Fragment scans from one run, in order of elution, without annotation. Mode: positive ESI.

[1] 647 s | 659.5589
m_z <- c(659.5545, 226.9508, 252.9347, 337.1110, 268.2656, 657.3418, 218.9076, 413.0136)
int <- c(100, 5, 3, 2, 2, 2, 2, 2)

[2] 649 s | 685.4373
m_z <- c(685.4366, 619.5312, 620.5408, 226.9585, 620.4658, 275.1249, 616.5399, 617.5050, 315.1318, 321.1544, 321.2271, 227.9550, 158.9710)
int <- c(100, 39, 12, 9, 7, 7, 6, 6, 5, 5, 5, 5, 5)

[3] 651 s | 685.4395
m_z <- c(685.4324, 619.5245, 620.5231, 158.9680, 617.5038, 683.4481, 175.0566, 210.0592, 615.5405, 226.9574, 301.2183, 617.5731, 177.0101, 553.2800)
int <- c(100, 23, 13, 8, 7, 7, 6, 6, 6, 6, 6, 6, 5, 5)

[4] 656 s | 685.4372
m_z <- c(685.4355, 226.9571, 158.9663, 483.0016, 619.5935, 683.5509, 619.5436, 619.4982, 430.9600, 618.4981, 209.0780, 218.8879, 620.5447)
int <- c(100, 17, 15, 7, 7, 6, 6, 5, 5, 5, 5, 5, 5)

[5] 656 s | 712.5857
m_z <- c(644.5960, 642.5718, 645.5522, 645.5945, 226.9551, 643.5474, 643.5850, 646.5464, 644.4680, 646.5936, 343.1895, 646.4824, 647.5640, 645.4860, 216.9295, 373.2127, 508.9751, 235.9404)
int <- c(100, 48, 37, 33, 16, 14, 13, 10, 9, 9, 7, 7, 7, 6, 6, 6, 6, 5)

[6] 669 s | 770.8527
m_z <- c(226.9530, 158.9671, 362.9200, 294.9385, 430.9174, 399.2151, 767.5673, 403.2530, 401.2260, 227.9504, 400.2199, 705.5934, 142.0597, 767.6197, 603.5375, 753.8020)
int <- c(100, 25, 12, 9, 8, 4, 3, 3, 3, 3, 3, 3, 2, 2, 2, 2)

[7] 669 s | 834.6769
m_z <- c(226.9550, 834.6686, 362.9176, 158.9664, 294.9422, 430.9176, 362.8823, 216.9221, 832.6512, 227.9659, 629.5236, 430.8605, 697.0562, 231.1063, 146.9808, 663.6038, 630.5099, 468.2988)
int <- c(100, 33, 28, 17, 13, 11, 7, 6, 6, 6, 5, 5, 5, 5, 5, 4, 4, 4)

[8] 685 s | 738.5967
m_z <- c(670.6110, 671.6071, 672.6137, 226.9552, 673.6235, 228.9588, 367.2389, 671.4737, 368.2533, 672.5322, 670.3589, 200.9552)
int <- c(100, 50, 12, 10, 6, 4, 3, 3, 3, 3, 2, 2)

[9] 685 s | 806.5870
m_z <- c(670.6113, 671.6212, 672.6217, 226.9569, 671.5439, 379.2113, 670.4000, 265.9670, 672.5143, 803.6982, 735.5810, 233.1244, 243.9480)
int <- c(100, 49, 17, 14, 11, 4, 3, 3, 3, 3, 2, 2, 2)

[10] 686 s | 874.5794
m_z <- c(226.9541, 158.9691, 670.6097, 671.6068, 294.9525, 396.8778, 333.1920, 692.6149, 735.5744, 158.9282, 266.9601, 216.0853, 739.5521, 184.0777)
int <- c(100, 70, 34, 20, 4, 4, 4, 3, 3, 3, 3, 3, 3, 3)

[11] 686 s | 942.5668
m_z <- c(226.9534, 158.9669, 670.6013, 294.9366, 671.6108, 430.9117, 158.9345, 227.9188, 227.9632, 299.1251, 228.9532, 670.5209)
int <- c(100, 28, 17, 10, 6, 4, 4, 3, 3, 2, 2, 2)

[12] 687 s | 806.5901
m_z <- c(670.6144, 671.6153, 672.6140, 226.9537, 671.4750)
int <- c(100, 35, 11, 6, 2)

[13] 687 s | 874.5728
m_z <- c(226.9527, 158.9702, 670.6141, 671.6232, 226.9165, 159.9649, 672.6121, 227.9612, 672.5598, 165.1223, 803.5630, 442.4250, 871.6461, 146.9816, 186.2278, 403.9783)
int <- c(100, 93, 32, 12, 11, 6, 5, 4, 3, 3, 2, 2, 2, 2, 2, 2)

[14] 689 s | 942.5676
m_z <- c(226.9530, 158.9690, 670.6129, 294.9419, 671.6121, 227.9586, 294.9080, 672.6214, 227.9352)
int <- c(100, 30, 14, 8, 7, 5, 5, 3, 2)

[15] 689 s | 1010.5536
m_z <- c(226.9537, 158.9686, 294.9366, 670.6219, 227.9561, 362.9201, 670.5165, 671.6106, 430.9198, 670.4679)
int <- c(100, 20, 11, 10, 4, 4, 3, 3, 2, 2)

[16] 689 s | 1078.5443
m_z <- c(226.9533, 362.9244, 294.9403, 158.9710, 226.9135, 430.9105, 670.6057, 227.9568, 671.6161, 156.9938, 439.2076, 296.9384)
int <- c(100, 17, 16, 10, 10, 7, 6, 4, 3, 2, 2, 2)

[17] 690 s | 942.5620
m_z <- c(226.9525, 158.9664, 294.9350, 670.5965, 671.6127, 227.9592, 670.4949, 362.9236, 228.9538)
int <- c(100, 21, 19, 8, 7, 4, 3, 3, 2)

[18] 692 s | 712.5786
m_z <- c(644.5954, 645.5986, 646.6069, 226.9510, 646.5652, 645.4638, 644.4689, 135.0066, 158.9558, 200.9570, 646.4323)
int <- c(100, 58, 13, 12, 12, 9, 9, 7, 4, 4, 4)

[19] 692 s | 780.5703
m_z <- c(644.5928, 645.5892, 226.9601, 646.6176, 644.4969, 647.5492, 646.5380, 645.4969, 133.9703, 184.0737, 415.2453, 644.3760, 644.4329, 187.9863, 243.9364, 643.5610, 225.0335, 652.4720)
int <- c(100, 57, 15, 12, 10, 9, 7, 6, 6, 5, 5, 5, 5, 5, 5, 5, 4, 4)

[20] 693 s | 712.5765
m_z <- c(644.5927, 645.5911, 646.6000, 644.4337, 158.9699, 647.5569, 373.2114, 648.5354)
int <- c(100, 45, 15, 9, 7, 6, 5, 4)

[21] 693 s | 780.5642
m_z <- c(644.5850, 645.5895, 646.6072, 226.9507, 373.2206, 647.5402, 200.9573, 146.9762, 599.4849, 437.1537, 715.5618, 469.3559, 448.9404, 645.5006, 647.5885, 447.8851)
int <- c(100, 40, 12, 10, 5, 5, 5, 5, 5, 4, 4, 4, 4, 4, 4, 4)

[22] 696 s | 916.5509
m_z <- c(226.9530, 158.9665, 644.5995, 294.9372, 442.8731, 644.5408, 158.9401, 227.9633, 227.0168, 913.6792, 644.5076, 190.9477, 368.9370, 507.9199, 624.8350, 222.9899, 645.5466, 851.7683)
int <- c(100, 32, 14, 10, 6, 6, 5, 5, 4, 4, 4, 3, 3, 3, 3, 3, 3, 3)

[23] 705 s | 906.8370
m_z <- c(226.9540, 362.9275, 430.9138, 294.9373, 158.9689, 228.9586, 270.9734, 362.8760, 498.9135, 566.8956, 430.8263, 841.7867, 837.5743, 364.9292, 431.9197, 835.6289, 771.6121, 770.6598)
int <- c(100, 46, 28, 13, 9, 5, 5, 5, 5, 5, 5, 5, 4, 4, 3, 3, 3, 3)

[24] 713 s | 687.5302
m_z <- c(319.1851, 687.5337, 685.4318, 320.1949, 685.5772, 158.9673, 281.0037, 129.9937, 226.9581, 684.6205, 320.1595, 319.0972, 361.3126, 685.2867, 139.0203, 173.1337, 226.9308, 466.2156)
int <- c(100, 62, 58, 24, 9, 8, 8, 8, 7, 6, 5, 5, 5, 5, 5, 4, 4, 4)

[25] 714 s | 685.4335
m_z <- c(319.1871, 685.4357, 320.1900, 226.9547, 320.0838, 573.4910, 683.6279, 213.0102, 158.9732, 243.2240)
int <- c(100, 52, 21, 8, 7, 5, 4, 4, 4, 4)

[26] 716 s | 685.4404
m_z <- c(319.1870, 685.4380, 320.1886, 158.9691, 226.9549, 319.1243, 231.9963, 363.1653, 283.2589, 412.9932, 204.9199, 319.0169, 347.1736, 297.1777)
int <- c(100, 68, 18, 16, 15, 10, 6, 6, 6, 6, 5, 5, 5, 5)

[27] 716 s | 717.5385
m_z <- c(349.1960, 717.5433, 350.2025, 226.9567, 243.9406, 158.9653, 312.0294, 245.0063, 244.9478, 349.0942, 379.9055, 647.5681, 107.9696, 201.0662, 294.9344)
int <- c(100, 42, 37, 34, 10, 7, 4, 4, 3, 3, 3, 3, 3, 3, 3)

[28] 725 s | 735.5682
m_z <- c(226.9533, 367.2217, 158.9668, 735.5638, 243.9426, 670.6017, 368.2256, 349.2080, 200.9537, 670.5226, 430.9049, 362.9254, 227.9651, 328.9132, 367.1475, 294.9344, 672.6355, 205.1981)
int <- c(100, 64, 51, 37, 22, 19, 17, 14, 12, 11, 9, 9, 8, 8, 8, 7, 7, 6)

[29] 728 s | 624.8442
m_z <- c(622.0320, 216.9238, 623.0298, 158.9669, 226.9506, 539.9974, 200.9563, 539.9587, 475.9921, 393.9696, 217.9449, 333.9458, 540.9994, 135.0103, 284.2846, 285.9341, 290.9323, 270.9776)
int <- c(100, 35, 28, 27, 18, 17, 17, 13, 12, 10, 7, 6, 6, 6, 6, 6, 6, 5)

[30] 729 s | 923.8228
m_z <- c(226.9522, 379.9209, 362.9262, 243.9356, 158.9692, 515.8884, 294.9437, 446.8944, 311.9375, 430.9078, 447.9188, 352.8958, 378.9284, 218.9278, 174.9547, 200.9461, 216.9235, 244.9707)
int <- c(100, 20, 15, 15, 13, 11, 11, 9, 7, 7, 7, 7, 6, 6, 5, 5, 5, 5)

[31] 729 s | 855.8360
m_z <- c(226.9528, 243.9407, 447.9019, 158.9646, 184.0801, 362.9282, 294.9394, 200.9541, 336.9292, 430.9088, 447.8654, 310.8342, 379.9141, 311.9470, 216.9228, 353.9167, 174.9534, 515.8607)
int <- c(100, 33, 17, 16, 13, 13, 12, 11, 9, 9, 8, 7, 7, 7, 7, 7, 6, 6)

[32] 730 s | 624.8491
m_z <- c(622.0312, 623.0354, 200.9574, 226.9545, 216.9248, 539.9935, 218.9211, 158.9689, 477.9971, 621.9147, 475.9918, 540.9963, 622.9700, 291.9329, 294.9490, 419.1033, 558.0142, 560.2601)
int <- c(100, 27, 22, 22, 20, 16, 14, 12, 9, 8, 7, 6, 6, 5, 5, 4, 4, 4)

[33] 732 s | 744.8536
m_z <- c(200.9556, 336.9268, 184.0775, 226.9525, 404.9115, 472.9058, 362.9262, 430.9061, 158.9688, 540.8927, 270.9775, 336.8543, 405.9258, 538.5263, 184.0289, 279.2362, 498.8429, 742.5893)
int <- c(100, 57, 46, 30, 26, 15, 9, 9, 9, 8, 8, 6, 5, 5, 5, 4, 4, 4)

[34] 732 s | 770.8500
m_z <- c(226.9526, 158.9661, 362.9279, 430.9070, 294.9392, 227.9539, 184.0769)
int <- c(100, 15, 15, 9, 7, 3, 2)

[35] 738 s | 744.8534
m_z <- c(184.0735, 200.9546, 226.9523, 336.9207, 310.9314, 362.9249, 404.9145, 404.8766, 158.9641, 537.5278, 254.9074, 359.2452, 683.5193, 186.0850, 270.9655, 158.9383, 472.9237, 229.0369)
int <- c(100, 100, 36, 28, 11, 11, 10, 9, 9, 8, 8, 7, 6, 6, 6, 6, 6, 6)

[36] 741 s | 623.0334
m_z <- c(623.0284, 540.0060, 558.0219, 477.9860, 393.9699, 455.9887, 475.9972, 541.0042, 415.9763, 351.9598, 455.9474, 413.9812, 353.9554, 559.0211, 331.9517, 539.8992, 289.9445, 269.9426)
int <- c(100, 97, 55, 50, 41, 31, 30, 20, 16, 13, 13, 13, 11, 10, 8, 8, 7, 7)

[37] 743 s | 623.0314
m_z <- c(623.0305, 540.0077, 558.0192, 477.9876, 475.9936, 393.9635, 455.9893, 413.9764, 415.9746, 331.9517, 540.9971, 289.9494, 351.9569, 267.9432, 269.9364, 373.9705, 395.9619, 291.9409)
int <- c(100, 93, 43, 39, 30, 27, 25, 22, 19, 15, 14, 11, 10, 8, 7, 7, 7, 7)

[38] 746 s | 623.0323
m_z <- c(540.0083, 623.0331, 477.9859, 558.0179, 393.9718, 475.9956, 455.9846, 331.9517, 541.0135, 415.9665, 413.9798, 351.9395, 289.9401, 287.9473, 457.9767, 329.9539, 292.9195, 274.9312)
int <- c(100, 94, 39, 29, 22, 21, 20, 16, 14, 13, 11, 8, 7, 7, 6, 6, 6, 6)

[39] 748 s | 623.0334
m_z <- c(540.0057, 623.0313, 477.9879, 558.0178, 475.9904, 393.9671, 455.9900, 415.9730, 331.9536, 413.9741, 541.0093, 289.9431, 457.9858, 333.9402, 351.9600, 269.9366, 395.9626, 416.9588)
int <- c(100, 91, 33, 30, 24, 19, 18, 17, 13, 12, 12, 9, 8, 6, 6, 5, 5, 5)

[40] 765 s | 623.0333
m_z <- c(540.0057, 623.0323, 477.9873, 558.0190, 393.9704, 455.9870, 475.9919, 415.9680, 331.9556, 413.9796, 541.0073, 289.9445, 351.9598, 287.9518, 457.9825, 373.9649, 353.9525, 329.9582)
int <- c(100, 92, 42, 30, 24, 23, 20, 16, 14, 14, 13, 8, 8, 7, 6, 6, 5, 5)

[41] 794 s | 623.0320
m_z <- c(540.0060, 623.0316, 477.9905, 558.0177, 393.9683, 475.9935, 455.9880, 415.9744, 413.9760, 331.9533, 541.0089, 351.9577, 289.9438, 457.9821, 287.9492, 559.0211, 291.9406, 373.9655)
int <- c(100, 95, 44, 35, 26, 26, 24, 18, 17, 15, 13, 11, 9, 8, 6, 6, 6, 5)

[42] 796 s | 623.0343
m_z <- c(540.0054, 623.0316, 477.9922, 558.0190, 475.9962, 393.9691, 455.9878, 413.9783, 415.9717, 541.0079, 331.9550, 351.9601, 289.9455, 457.9804, 478.9879, 395.9665, 329.9597, 353.9594)
int <- c(100, 95, 40, 37, 25, 24, 18, 17, 15, 12, 11, 9, 8, 7, 6, 6, 6, 6)

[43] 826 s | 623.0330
m_z <- c(540.0066, 623.0319, 477.9905, 558.0163, 393.9707, 475.9952, 455.9889, 413.9759, 415.9720, 541.0078, 331.9524, 457.9805, 351.9597, 289.9449, 333.9489, 478.9824, 287.9515, 353.9566)
int <- c(100, 89, 41, 35, 27, 23, 21, 15, 15, 12, 11, 8, 8, 8, 6, 6, 5, 5)

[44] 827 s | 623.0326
m_z <- c(540.0054, 623.0328, 477.9904, 558.0151, 393.9708, 475.9930, 455.9874, 413.9739, 415.9705, 541.0080, 331.9536, 457.9850, 351.9601, 289.9451, 478.9779, 291.9419, 395.9655, 269.9357)
int <- c(100, 93, 44, 38, 26, 26, 21, 18, 15, 15, 13, 9, 9, 7, 6, 5, 5, 5)

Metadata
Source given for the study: animalia
Acquired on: maXis
Preparation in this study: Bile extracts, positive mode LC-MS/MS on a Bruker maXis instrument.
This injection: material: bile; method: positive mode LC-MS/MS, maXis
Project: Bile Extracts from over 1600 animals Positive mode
